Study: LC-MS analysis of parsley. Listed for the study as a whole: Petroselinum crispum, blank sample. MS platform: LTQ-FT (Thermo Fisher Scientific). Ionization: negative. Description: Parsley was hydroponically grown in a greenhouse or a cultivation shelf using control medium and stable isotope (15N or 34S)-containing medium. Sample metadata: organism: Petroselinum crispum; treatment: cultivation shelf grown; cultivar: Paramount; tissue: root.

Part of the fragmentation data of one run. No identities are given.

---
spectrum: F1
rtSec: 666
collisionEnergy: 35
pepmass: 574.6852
ions:
  517.725: 100
  562.956: 67
  516.981: 55
  562.077: 36
  490.823: 35
  518.839: 32
  518.097: 31
  333.060: 27
  502.533: 25
  396.747: 24
  559.463: 24
  520.209: 23
  396.921: 22
  520.030: 21
  425.209: 20
  516.903: 16
  488.802: 16
  452.499: 15
  452.451: 15
  520.086: 14
  517.342: 14
  563.733: 14
  559.188: 14
  247.059: 13
  161.070: 12
  489.034: 12
  488.532: 11
  182.904: 11

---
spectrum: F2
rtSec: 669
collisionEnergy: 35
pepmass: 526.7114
ions:
  517.724: 100
  519.215: 90
  516.982: 76
  483.072: 46
  520.211: 37
  519.969: 31
  152.008: 31
  482.765: 28
  425.205: 27
  334.902: 24
  518.837: 24
  312.987: 23
  520.090: 23
  475.959: 22
  519.083: 22
  163.855: 18
  518.914: 17
  313.071: 17
  298.909: 16
  313.093: 15
  343.277: 15
  519.338: 15
  252.806: 15
  298.984: 15
  163.842: 14
  482.882: 14
  518.308: 14
  252.738: 14

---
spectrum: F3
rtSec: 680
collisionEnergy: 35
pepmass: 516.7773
ions:
  481.138: 100
  483.721: 77
  482.104: 66
  243.202: 37
  319.217: 26
  481.022: 26
  480.811: 25
  497.567: 24
  462.320: 24
  150.103: 24
  163.840: 23
  225.081: 22
  462.489: 21
  224.987: 20
  368.235: 20
  147.132: 19
  270.048: 19
  497.852: 19
  280.803: 19

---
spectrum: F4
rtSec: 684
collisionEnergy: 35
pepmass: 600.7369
ions:
  561.202: 100
  560.328: 91
  517.729: 81
  516.980: 72
  516.911: 64
  517.343: 44
  516.863: 44
  457.945: 40
  518.102: 37
  522.999: 37
  368.266: 33
  547.465: 31
  539.653: 30
  532.615: 29
  518.477: 29
  539.787: 28
  281.278: 27
  347.962: 27
  532.847: 26
  516.729: 25
  518.227: 25
  517.063: 23
  583.330: 23
  560.481: 23
  523.090: 23
  202.833: 23
  569.984: 23
  539.467: 23

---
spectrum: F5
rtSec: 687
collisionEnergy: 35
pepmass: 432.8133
ions:
  348.896: 100
  266.277: 14
  167.059: 14
  303.006: 13
  127.053: 12
  267.877: 11
  163.870: 11
  223.916: 11
  145.137: 11
  163.907: 10
  287.274: 10
  116.118: 10
  255.241: 10
  145.931: 9
  414.501: 9
  118.945: 9
  167.054: 9
  145.927: 9
  282.046: 8
  281.995: 8
  161.123: 8
  145.132: 8
  117.873: 8
  117.875: 7

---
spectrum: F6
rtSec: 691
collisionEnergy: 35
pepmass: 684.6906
ions:
  562.081: 100
  677.033: 72
  612.651: 64
  561.201: 56
  610.575: 53
  518.100: 47
  483.081: 45
  528.145: 43
  482.106: 42
  480.497: 41
  513.878: 40
  483.724: 39
  396.022: 33
  618.464: 31
  517.348: 28
  515.925: 28
  679.099: 23
  406.477: 21
  251.141: 21
  427.378: 21
  518.473: 21
  199.977: 19
  676.939: 18
  676.632: 18
  566.496: 18
  519.062: 17
  676.409: 16
  597.581: 16

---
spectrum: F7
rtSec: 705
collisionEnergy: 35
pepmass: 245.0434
ions:
  152.996: 100
  171.006: 11
  245.043: 6

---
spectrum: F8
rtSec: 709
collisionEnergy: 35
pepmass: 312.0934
ions:
  214.050: 100
  163.843: 91
  150.117: 78
  85.894: 51
  219.137: 51
  195.927: 47
  241.275: 44
  253.102: 43
  241.303: 42
  155.084: 41
  155.076: 39
  186.168: 39
  241.227: 37
  253.070: 36
  186.159: 36
  170.817: 35
  287.692: 34
  80.033: 33
  155.089: 33

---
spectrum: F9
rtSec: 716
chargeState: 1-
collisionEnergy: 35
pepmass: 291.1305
ions:
  145.062: 100
  146.065: 75
  152.017: 33
  198.942: 29
  237.964: 28
  78.926: 27
  140.997: 25
  78.919: 21
  71.880: 21
  71.878: 18

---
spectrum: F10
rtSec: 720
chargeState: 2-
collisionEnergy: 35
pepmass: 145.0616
ions:
  127.051: 100
  163.845: 39
  105.679: 39
  163.843: 39
  96.033: 38
  67.056: 36
  199.291: 35
  206.656: 30
  73.733: 29
  124.543: 29
  77.552: 29
  185.662: 29
  83.508: 28
  114.934: 27
  81.024: 27
  79.065: 26
  206.604: 26
  124.244: 26
  53.829: 25
  127.043: 25
  124.531: 24
  98.840: 24
  183.738: 24
  214.820: 24
  206.618: 23
  153.694: 23
  274.483: 23
  143.497: 23

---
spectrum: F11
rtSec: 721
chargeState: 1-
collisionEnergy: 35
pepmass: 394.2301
ions:
  327.688: 100
  258.862: 96
  302.716: 65
  194.923: 58
  181.142: 55
  194.897: 54
  353.033: 54
  361.756: 53
  355.717: 49
  187.869: 46
  143.836: 45
  371.823: 41
  149.120: 41
  355.750: 40
  128.972: 38
  170.113: 38
  191.235: 37
  143.853: 37
  194.932: 36

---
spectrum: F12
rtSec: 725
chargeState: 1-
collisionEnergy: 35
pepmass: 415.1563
ions:
  139.991: 100
  117.992: 94
  163.919: 85
  342.266: 79
  247.164: 77
  373.692: 72
  139.998: 71
  163.923: 69
  166.158: 68
  181.965: 67
  140.938: 64
  330.785: 63
  151.967: 63
  181.953: 62
  276.897: 62
  276.868: 61
  354.077: 60
  261.862: 60
  151.987: 60
  181.991: 59
  342.213: 58
  136.074: 57
  247.128: 53
  140.942: 53

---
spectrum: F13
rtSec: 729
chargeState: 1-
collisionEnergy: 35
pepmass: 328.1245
ions:
  266.277: 100
  246.123: 99
  288.213: 99
  81.056: 97
  143.877: 90
  246.048: 89
  217.017: 86
  169.891: 83
  169.876: 81
  169.867: 79
  111.878: 78
  217.024: 73
  111.870: 71
  111.048: 70
  169.851: 70
  266.245: 67

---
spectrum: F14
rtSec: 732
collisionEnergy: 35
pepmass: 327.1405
ions:
  325.157: 100
  82.054: 75
  267.876: 65
  281.985: 57
  210.108: 51
  85.122: 50
  118.013: 50
  85.120: 49
  82.056: 49
  198.179: 49
  313.853: 48
  140.908: 47
  282.027: 46
  85.115: 42
  171.042: 41
  267.910: 41
  301.931: 40
  301.821: 39
  282.009: 39
  118.019: 38
  140.894: 38

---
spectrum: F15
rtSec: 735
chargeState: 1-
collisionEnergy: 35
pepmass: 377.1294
ions:
  301.190: 100
  192.208: 94
  327.693: 77
  118.964: 77
  181.011: 72
  104.900: 70
  327.670: 62
  168.982: 60
  108.984: 58
  146.930: 57
  118.957: 57
  104.889: 57
  166.113: 54
  301.113: 54
  118.950: 53
  188.987: 50
  240.818: 50
  107.069: 47

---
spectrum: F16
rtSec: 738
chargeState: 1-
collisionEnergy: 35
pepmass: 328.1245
ions:
  145.062: 100
  146.065: 19
  147.066: 16
  307.107: 13
  287.354: 10
  90.105: 7
  227.802: 7
  82.073: 6
  146.051: 6
  227.815: 6
  287.321: 6
  83.046: 6
  211.040: 6
  82.069: 6
  142.023: 6
  145.086: 6
  211.049: 5
  146.073: 5
  288.776: 5

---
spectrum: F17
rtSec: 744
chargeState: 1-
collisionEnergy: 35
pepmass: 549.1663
ions:
  517.723: 100
  516.977: 58
  481.136: 42
  518.465: 41
  520.209: 32
  520.090: 29
  147.043: 28
  532.577: 25
  532.241: 21
  142.031: 19
  517.839: 19
  335.718: 18
  516.751: 17
  517.606: 16
  335.693: 16
  142.001: 15
  313.825: 14
  481.342: 14
  518.593: 13
  480.333: 13
  480.283: 12
  480.077: 12
  533.311: 12
  142.040: 12
  268.087: 12
  340.677: 12
  230.861: 11
  278.820: 11

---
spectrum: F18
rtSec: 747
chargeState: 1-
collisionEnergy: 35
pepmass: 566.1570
ions:
  503.161: 100
  504.164: 21
  404.104: 20
  562.958: 10
  562.078: 10
  560.325: 9
  563.838: 9
  561.204: 6
  451.072: 4
  502.518: 4
  418.137: 3
  504.958: 3
  216.072: 3
  505.218: 3
  451.464: 3
  273.970: 2
  499.423: 2
  499.781: 2
  216.106: 2
  216.153: 2
  552.536: 2
  148.016: 2
  535.371: 2
  499.524: 2
  377.720: 2
  501.231: 2
  377.668: 2

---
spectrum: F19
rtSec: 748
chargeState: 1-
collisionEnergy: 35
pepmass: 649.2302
ions:
  519.217: 100
  517.723: 98
  562.956: 63
  481.139: 61
  516.980: 52
  563.844: 46
  482.105: 42
  483.722: 42
  518.470: 42
  520.719: 39
  480.502: 38
  561.205: 33
  482.429: 26
  510.150: 22
  536.089: 21
  518.623: 20
  479.733: 18
  295.018: 16
  583.932: 16
  399.858: 16
  412.054: 16
  480.968: 16
  536.191: 16
  482.153: 15
  399.956: 15
  480.324: 15
  510.672: 14
  480.301: 14

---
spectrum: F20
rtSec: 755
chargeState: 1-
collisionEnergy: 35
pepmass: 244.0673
ions:
  163.847: 100
  152.996: 95
  113.886: 81
  153.005: 64
  131.849: 60
  139.096: 59
  175.965: 55
  192.945: 53
  169.183: 52
  240.296: 49
  55.083: 49
  185.120: 49
  64.012: 49
  95.012: 47
  175.933: 45
  63.912: 45
  85.116: 41
  131.831: 40
  229.069: 40
  192.957: 40
  137.832: 39
  139.110: 39
  95.003: 39
  55.985: 38
  188.137: 38
  85.114: 38
  229.115: 38
  229.092: 37

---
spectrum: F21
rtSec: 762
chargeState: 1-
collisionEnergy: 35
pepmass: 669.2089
ions:
  516.979: 100
  481.136: 78
  562.961: 67
  560.331: 67
  518.469: 62
  614.742: 60
  563.835: 55
  483.081: 54
  450.512: 53
  518.091: 49
  615.780: 49
  613.706: 47
  396.761: 40
  610.579: 38
  520.716: 37
  317.079: 35
  563.629: 33
  561.633: 30
  558.577: 30
  603.853: 29
  519.594: 29
  516.731: 29
  608.253: 29
  530.478: 28
  520.626: 28
  519.526: 28
  529.501: 27
  529.737: 27

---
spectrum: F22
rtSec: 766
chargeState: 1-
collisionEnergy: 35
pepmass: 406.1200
ions:
  343.124: 100
  214.782: 65
  403.165: 51
  106.860: 46
  357.166: 41
  357.107: 41
  142.956: 39
  141.982: 39
  105.848: 38
  303.231: 38
  184.142: 38
  141.968: 37
  362.804: 35
  142.966: 35
  362.650: 34
  147.111: 34
  117.967: 33
  105.019: 33
  403.198: 32
  206.999: 31
  303.154: 29
  147.124: 29
  116.130: 27

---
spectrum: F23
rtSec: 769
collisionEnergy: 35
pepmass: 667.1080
ions:
  519.218: 100
  562.957: 86
  614.745: 80
  516.976: 71
  560.331: 61
  610.574: 50
  518.838: 46
  325.161: 40
  449.382: 31
  562.085: 31
  520.708: 27
  562.514: 26
  345.367: 25
  504.337: 23
  483.937: 21
  313.804: 20
  520.833: 20
  537.650: 20
  518.662: 20
  537.758: 19
  283.184: 18
  552.668: 18
  178.972: 18
  537.013: 17
  420.901: 17
  449.331: 17
  536.325: 16
  511.216: 16

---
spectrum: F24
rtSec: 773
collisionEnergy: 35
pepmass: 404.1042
ions:
  191.106: 100
  306.995: 84
  278.792: 76
  388.960: 75
  338.276: 73
  202.862: 66
  383.816: 65
  129.071: 64
  232.164: 63
  129.063: 63
  383.900: 62
  307.049: 62
  183.025: 59
  400.027: 59
  244.031: 59
  213.951: 59
  278.836: 56
  153.887: 56
  389.908: 56
  347.328: 55
  127.826: 55
  400.307: 54
  383.956: 53
  243.947: 52
  129.067: 51
  388.655: 51
  236.069: 51
  148.832: 50

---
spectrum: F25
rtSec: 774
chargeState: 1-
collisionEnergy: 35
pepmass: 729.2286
ions:
  517.725: 100
  519.215: 97
  481.139: 59
  560.329: 54
  612.652: 54
  562.079: 51
  561.202: 44
  482.107: 43
  517.352: 37
  395.370: 27
  450.507: 27
  502.499: 26
  469.519: 26
  614.750: 25
  464.471: 24
  364.237: 24
  232.090: 23
  516.986: 23
  379.944: 23
  345.423: 21
  633.940: 21
  421.115: 21
  220.908: 21
  420.780: 21
  355.932: 20
  669.553: 20
  649.775: 19
  474.332: 19

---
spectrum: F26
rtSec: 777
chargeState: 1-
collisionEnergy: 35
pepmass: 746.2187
ions:
  519.218: 100
  562.079: 70
  516.979: 62
  560.330: 61
  610.573: 43
  677.027: 41
  612.656: 41
  520.093: 37
  561.636: 36
  615.806: 32
  520.958: 28
  611.600: 28
  520.714: 26
  675.759: 25
  612.295: 21
  519.582: 20
  518.849: 19
  560.753: 18
  477.132: 17
  230.092: 17
  392.375: 17
  321.364: 17
  597.372: 17
  243.059: 16
  519.150: 16
  474.298: 16
  476.898: 15
  704.419: 15

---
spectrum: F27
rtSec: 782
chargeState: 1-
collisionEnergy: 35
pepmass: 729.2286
ions:
  612.650: 100
  517.720: 93
  516.981: 89
  614.182: 73
  614.747: 67
  562.079: 66
  552.764: 64
  563.837: 52
  482.105: 36
  516.242: 34
  588.485: 32
  528.770: 29
  450.514: 27
  562.189: 27
  523.508: 24
  517.598: 23
  450.793: 23
  613.837: 23
  498.039: 22
  223.126: 22
  203.776: 21
  312.344: 21
  569.814: 21
  562.523: 21
  520.348: 20
  248.178: 19
  658.837: 19
  520.245: 19

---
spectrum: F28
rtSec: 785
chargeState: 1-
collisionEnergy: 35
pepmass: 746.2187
ions:
  562.078: 100
  516.978: 65
  481.138: 57
  560.330: 52
  675.760: 50
  518.846: 45
  483.727: 44
  610.583: 39
  612.650: 37
  325.167: 35
  375.086: 32
  410.723: 31
  394.841: 29
  517.352: 27
  307.098: 25
  358.256: 23
  347.362: 22
  735.637: 21
  402.661: 21
  543.034: 21
  517.597: 20
  661.340: 20
  417.996: 20
  564.292: 20
  563.402: 20
  517.119: 20
  292.876: 20
  465.165: 19

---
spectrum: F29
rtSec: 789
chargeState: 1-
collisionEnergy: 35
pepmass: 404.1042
ions:
  341.109: 100
  242.051: 44
  353.973: 32
  176.836: 25
  341.032: 24
  252.152: 23
  152.806: 21
  267.233: 19
  292.736: 19
  247.200: 19
  109.930: 18
  209.263: 18
  211.003: 18
  176.844: 18
  224.272: 18
  135.976: 17
  119.141: 16
  242.097: 16
  292.841: 15
  113.932: 15
  292.855: 15
  341.074: 14
  355.765: 14
  109.933: 13
  307.797: 13

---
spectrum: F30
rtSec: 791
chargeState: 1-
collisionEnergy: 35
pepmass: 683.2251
ions:
  341.108: 100
  519.217: 65
  614.742: 48
  516.980: 38
  560.327: 32
  677.023: 31
  562.077: 25
  483.726: 22
  518.095: 17
  675.749: 17
  671.953: 16
  481.130: 15
  327.701: 14
  226.927: 12
  517.846: 12
  520.218: 12
  481.023: 11
  520.089: 10
  294.275: 10
  221.079: 9
  261.002: 9
  562.829: 9
  481.430: 9
  470.242: 9
  676.256: 9
  481.558: 9
  676.081: 8
  411.244: 8
